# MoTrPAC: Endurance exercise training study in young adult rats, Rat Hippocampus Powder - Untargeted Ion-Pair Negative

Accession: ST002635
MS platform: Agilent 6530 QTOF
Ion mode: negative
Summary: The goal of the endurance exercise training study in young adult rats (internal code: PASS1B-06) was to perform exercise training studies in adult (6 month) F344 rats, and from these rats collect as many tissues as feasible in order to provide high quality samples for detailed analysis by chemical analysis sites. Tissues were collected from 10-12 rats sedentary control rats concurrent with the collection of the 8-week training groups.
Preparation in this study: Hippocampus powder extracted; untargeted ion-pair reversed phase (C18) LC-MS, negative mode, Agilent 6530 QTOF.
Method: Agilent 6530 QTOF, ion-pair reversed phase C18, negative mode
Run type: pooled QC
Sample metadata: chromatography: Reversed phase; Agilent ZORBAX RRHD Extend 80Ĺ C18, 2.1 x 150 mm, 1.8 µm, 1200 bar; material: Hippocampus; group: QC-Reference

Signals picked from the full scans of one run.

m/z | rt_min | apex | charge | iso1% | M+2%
116.929 | 0.83 | 2.4e3 | - | - | -
511.017 | 0.99 | 6.7e3 | - | - | -
627.014 | 0.99 | 6.3e3 | - | - | -
463.010 | 0.99 | 4.4e3 | - | - | -
545.013 | 0.99 | 4.2e3 | - | - | -
710.996 | 0.99 | 4.0e3 | - | - | -
955.010 | 1.01 | 7.9e3 | - | - | -
873.015 | 1.01 | 7.6e3 | - | - | -
970.994 | 1.01 | 4.8e3 | - | - | -
947.018 | 1.01 | 4.1e3 | - | - | -
1160.994 | 1.01 | 3.7e3 | - | - | -
1054.988 | 1.01 | 3.4e3 | 1 | 71 | -
1136.991 | 1.01 | 3.4e3 | - | - | -
1070.968 | 1.01 | 3.1e3 | 1 | 61 | -
848.965 | 1.01 | 3.0e3 | - | - | -
1044.044 | 1.03 | 1.2e4 | - | - | -
772.997 | 1.03 | 8.4e3 | - | - | -
791.018 | 1.03 | 5.2e3 | 1 | 32 | -
888.993 | 1.03 | 4.0e3 | 1 | 44 | -
1133.024 | 1.03 | 3.7e3 | - | - | -
1052.999 | 1.03 | 3.1e3 | - | - | -
469.026 | 1.06 | 6.7e4 | 1 | 13 | -
552.033 | 1.06 | 1.7e4 | - | - | -
500.974 | 1.06 | 1.4e4 | 1 | 16 | 18
447.033 | 1.06 | 3.2e3 | - | - | -
404.999 | 1.06 | 2.4e3 | - | - | -
485.000 | 1.08 | 4.0e4 | 1 | 14 | -
418.971 | 1.08 | 5.2e3 | - | - | -
1062.018 | 1.08 | 3.6e3 | - | - | -
652.009 | 1.08 | 3.1e3 | - | - | -
985.504 | 1.08 | 2.8e3 | 2 | 116 | -
1049.968 | 1.08 | 2.8e3 | 2 | 75 | -
876.909 | 1.08 | 2.5e3 | - | - | -
731.008 | 1.09 | 1.6e5 | 1 | 21 | 13
649.006 | 1.09 | 1.4e5 | - | - | -
813.011 | 1.09 | 1.3e5 | 1 | 23 | -
895.013 | 1.09 | 1.1e5 | 1 | 24 | -
567.003 | 1.09 | 1.0e5 | 1 | 16 | 11
746.982 | 1.09 | 9.8e4 | 1 | 19 | 22
910.987 | 1.09 | 9.4e4 | 1 | 26 | 22
828.984 | 1.09 | 9.1e4 | 1 | 22 | 21
977.015 | 1.09 | 8.9e4 | 1 | 32 | -
992.989 | 1.09 | 8.3e4 | 1 | 33 | 23
664.979 | 1.09 | 7.7e4 | 1 | 18 | 18
1074.992 | 1.09 | 6.8e4 | 1 | 34 | 23
1059.018 | 1.09 | 6.8e4 | 1 | 33 | -
387.024 | 1.09 | 5.8e4 | 1 | 12 | 3
1156.993 | 1.09 | 5.4e4 | 1 | 34 | 27
1141.019 | 1.09 | 4.7e4 | 1 | 39 | -
926.960 | 1.09 | 4.6e4 | 1 | 26 | 30
1008.963 | 1.09 | 4.5e4 | 1 | 31 | 30
582.977 | 1.09 | 4.5e4 | 1 | 17 | 17
1090.965 | 1.09 | 4.4e4 | 1 | 34 | 32
844.958 | 1.09 | 4.1e4 | 1 | 21 | 28
1172.968 | 1.09 | 3.8e4 | 1 | 33 | 29
305.022 | 1.09 | 3.6e4 | 1 | 9 | -
141.016 | 1.09 | 3.5e4 | - | - | -
762.955 | 1.09 | 3.3e4 | 1 | 20 | 27
680.953 | 1.09 | 2.2e4 | 1 | 17 | 27
402.998 | 1.09 | 1.9e4 | - | - | -
1106.941 | 1.09 | 1.7e4 | 1 | 36 | 37
1188.943 | 1.09 | 1.6e4 | - | - | -
1024.938 | 1.09 | 1.6e4 | 1 | 33 | 42
942.935 | 1.09 | 1.5e4 | 1 | 33 | 36
223.019 | 1.09 | 1.1e4 | - | - | -
598.950 | 1.09 | 1.1e4 | 1 | 18 | 31
1108.002 | 1.09 | 1.0e4 | 1 | 45 | 23
1026.003 | 1.09 | 9.1e3 | 1 | 55 | -
778.930 | 1.09 | 8.5e3 | 1 | 21 | 38
1189.989 | 1.09 | 8.2e3 | - | - | -
1115.993 | 1.09 | 8.0e3 | 2 | 72 | -
1123.981 | 1.09 | 8.0e3 | - | - | -
1197.997 | 1.09 | 7.8e3 | 2 | 75 | -
1164.982 | 1.09 | 7.1e3 | 1 | 68 | -
1067.005 | 1.09 | 6.9e3 | 2 | 75 | -
1149.006 | 1.09 | 6.9e3 | 2 | 82 | -
1100.016 | 1.09 | 6.3e3 | - | - | -
1082.981 | 1.09 | 6.0e3 | 2 | 65 | -
985.003 | 1.09 | 6.0e3 | 1 | 55 | -
1157.497 | 1.09 | 5.9e3 | 1 | 53 | -
1108.509 | 1.09 | 5.5e3 | 2 | 83 | -
1018.017 | 1.09 | 5.5e3 | 2 | 65 | -
1041.978 | 1.09 | 5.2e3 | - | - | -
1122.914 | 1.09 | 5.1e3 | - | - | -
1000.978 | 1.09 | 4.9e3 | 1 | 52 | -
944.001 | 1.09 | 4.8e3 | - | - | -
1075.494 | 1.09 | 4.7e3 | 1 | 42 | -
1165.486 | 1.09 | 4.4e3 | 2 | 110 | -
1040.914 | 1.09 | 4.3e3 | - | - | -
59.014 | 1.09 | 4.3e3 | - | - | -
1124.482 | 1.09 | 4.2e3 | 1 | 81 | -
1059.520 | 1.09 | 4.2e3 | 1 | 46 | -
1141.520 | 1.09 | 4.1e3 | - | - | -
696.927 | 1.09 | 3.9e3 | - | - | -
1131.972 | 1.09 | 3.9e3 | 2 | 71 | -
1026.505 | 1.09 | 3.7e3 | 2 | 137 | -
817.092 | 1.09 | 3.5e3 | 1 | 35 | -
1175.970 | 1.09 | 3.3e3 | - | - | -
1173.473 | 1.09 | 3.2e3 | - | - | -
735.088 | 1.09 | 3.2e3 | - | - | -
